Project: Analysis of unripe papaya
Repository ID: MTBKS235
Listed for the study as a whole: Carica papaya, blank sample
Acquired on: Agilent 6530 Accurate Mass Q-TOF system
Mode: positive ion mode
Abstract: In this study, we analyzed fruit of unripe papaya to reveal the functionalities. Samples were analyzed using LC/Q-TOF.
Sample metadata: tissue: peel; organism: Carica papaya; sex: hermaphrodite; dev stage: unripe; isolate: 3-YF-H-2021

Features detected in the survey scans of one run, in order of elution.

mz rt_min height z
220.169 17.97 1.5e3 -
98.961 17.99 1.2e3 -
244.183 18.00 2.2e3 -
244.179 18.00 2.0e3 -
87.925 18.01 1.5e3 -
182.978 18.01 1.2e3 -
182.980 18.05 1.5e3 -
158.001 18.06 2.5e3 -
122.053 18.09 2.2e3 -
611.159 18.09 1.9e3 -
694.139 18.09 1.3e3 -
109.946 18.11 1.4e3 -
99.926 18.14 1.3e3 -
131.930 18.15 1.5e3 -
151.042 18.20 1.2e3 -
182.981 18.22 1.6e3 -
232.117 18.22 1.3e3 -
199.999 18.22 1.2e3 -
239.183 18.23 2.6e3 -
103.956 18.25 1.2e3 -
157.966 18.25 1.2e3 -
98.964 18.25 1.2e3 -
128.952 18.26 1.8e3 -
175.976 18.28 1.8e3 -
402.175 18.32 2.1e3 -
231.051 18.32 1.4e3 -
247.184 18.35 1.3e3 -
182.977 18.36 1.3e3 -
130.967 18.37 1.2e3 -
124.963 18.37 1.2e3 -
239.181 18.40 1.9e3 -
207.084 18.41 1.3e3 -
246.172 18.42 1.8e3 -
239.184 18.44 1.7e3 -
252.163 18.44 1.2e3 -
489.331 18.46 1.4e3 -
103.956 18.47 1.1e3 -
133.014 18.49 1.5e3 -
150.045 18.49 2.2e3 -
131.930 18.50 1.2e3 -
182.982 18.55 1.4e3 -
253.190 18.57 1.4e3 -
128.952 18.59 1.8e3 -
99.926 18.59 1.4e3 -
182.980 18.60 1.3e3 -
237.173 18.62 1.3e3 -
183.185 18.62 2.4e3 -
924.015 18.63 2.8e3 -
128.951 18.64 1.5e3 -
96.961 18.64 1.5e3 -
182.977 18.64 1.2e3 -
262.190 18.65 1.3e3 -
479.370 18.66 1.5e3 -
130.967 18.67 1.1e3 -
237.171 18.67 1.6e3 -
359.207 18.67 1.2e3 -
262.193 18.69 1.2e3 -
182.980 18.69 1.6e3 -
133.013 18.72 1.4e3 -
239.689 18.72 2.7e3 -
370.278 18.74 1.1e3 -
245.174 18.77 1.7e3 -
87.925 18.78 1.5e3 -
477.366 18.79 2.5e3 -
359.130 18.80 1.1e3 -
239.686 18.80 1.4e3 -
432.149 18.84 1.2e3 -
119.048 18.86 1.1e3 -
273.185 18.88 1.3e3 -
240.194 18.88 1.6e3 -
413.155 18.89 2.0e3 -
145.049 18.89 1.4e3 -
245.175 18.89 1.3e3 -
133.014 18.89 1.1e3 -
270.208 18.90 1.4e3 -
249.061 18.90 1.5e3 -
182.982 18.90 1.4e3 -
458.122 18.91 1.4e3 -
254.697 18.91 1.2e3 -
107.050 18.91 1.5e3 -
817.137 18.91 1.5e3 -
254.193 18.92 3.0e3 -
477.058 18.92 1.4e3 -
127.039 18.93 2.8e3 -
251.184 18.94 2.0e3 -
151.042 18.94 1.6e3 -
244.183 18.96 1.3e3 -
182.976 18.96 1.2e3 -
113.963 19.00 1.8e3 -
109.944 19.00 1.1e3 -
207.086 19.01 1.3e3 -
298.091 19.03 1.7e3 -
111.985 19.04 1.5e3 -
119.049 19.06 1.2e3 -
87.925 19.07 1.4e3 -
99.926 19.07 1.3e3 -
133.015 19.08 1.2e3 -
182.981 19.08 1.4e3 -
111.984 19.09 1.2e3 -
246.176 19.09 1.6e3 -
182.979 19.11 1.4e3 -
239.187 19.11 1.2e3 -
207.085 19.12 1.2e3 -
254.193 19.14 1.2e3 -
150.045 19.18 2.4e3 -
182.190 19.19 3.1e3 -
133.013 19.19 1.3e3 -
111.982 19.19 1.2e3 -
157.966 19.19 1.2e3 -
207.087 19.22 1.4e3 -
195.065 19.23 1.3e3 -
98.964 19.24 1.1e3 -
182.982 19.26 1.6e3 -
238.682 19.26 2.0e3 -
140.953 19.27 2.8e3 -
158.001 19.29 2.4e3 -
182.978 19.30 1.8e3 -
77.502 19.30 1.2e3 -
128.951 19.32 1.6e3 -
131.930 19.34 1.5e3 -
207.090 19.36 1.2e3 -
158.002 19.38 1.8e3 -
109.944 19.39 1.5e3 -
388.159 19.39 1.9e3 -
207.086 19.39 1.2e3 -
124.963 19.40 1.1e3 -
175.976 19.41 1.5e3 -
111.984 19.41 1.4e3 -
158.000 19.42 1.8e3 -
182.982 19.42 1.5e3 -
150.047 19.47 1.7e3 -
182.981 19.52 1.6e3 -
475.350 19.54 1.3e3 -
133.014 19.54 1.4e3 -
238.680 19.56 1.4e3 -
124.962 19.58 1.2e3 -
182.981 19.64 1.4e3 -
475.353 19.66 1.1e3 -
924.015 19.67 2.8e3 -
694.140 19.69 1.2e3 -
238.682 19.71 1.2e3 -
111.984 19.71 1.2e3 -
175.977 19.74 1.5e3 -
175.976 19.82 1.6e3 -
128.954 19.84 1.5e3 -
122.053 19.85 2.7e3 -
108.074 19.86 1.3e3 -
182.979 19.89 1.4e3 -
111.984 19.91 1.2e3 -
158.001 19.94 2.3e3 -
184.114 19.94 1.3e3 -
121.139 19.99 2.1e3 -
122.054 19.99 2.9e3 -
109.944 19.99 1.5e3 -
182.982 20.00 1.6e3 -
101.095 20.04 1.4e3 -
182.977 20.04 1.4e3 -
140.953 20.05 2.3e3 -
355.150 20.07 2.1e3 -
96.961 20.08 1.5e3 -
175.975 20.11 1.3e3 -
218.210 20.12 2.4e3 -
252.177 20.13 1.8e3 -
218.212 20.16 1.7e3 -
140.953 20.18 2.8e3 -
924.014 20.19 3.0e3 -
694.140 20.20 1.2e3 -
309.226 20.22 1.3e3 -
309.226 20.26 1.5e3 -
111.984 20.28 1.4e3 -
182.977 20.28 1.4e3 -
107.070 20.29 2.1e3 -
238.178 20.31 2.0e3 -
113.963 20.31 1.6e3 -
184.115 20.31 1.2e3 -
207.157 20.33 2.3e3 -
182.978 20.33 1.5e3 -
207.159 20.36 2.5e3 -
158.001 20.41 2.0e3 -
101.064 20.43 1.2e3 -
182.979 20.43 1.6e3 -
128.952 20.44 1.5e3 -
122.053 20.45 2.9e3 -
111.984 20.45 1.2e3 -
124.963 20.50 1.2e3 -
101.062 20.52 1.5e3 -
129.054 20.60 2.6e3 -
101.062 20.60 1.7e3 -
175.976 20.64 1.2e3 -
182.979 20.67 1.4e3 -
924.014 20.68 2.8e3 -
128.952 20.72 1.4e3 -
182.978 20.75 1.5e3 -
99.926 20.76 1.2e3 -
182.981 20.78 1.3e3 -
183.079 20.78 1.2e3 -
111.984 20.78 1.2e3 -
158.001 20.80 1.7e3 -
113.964 20.85 1.1e3 -
111.984 20.86 1.4e3 -
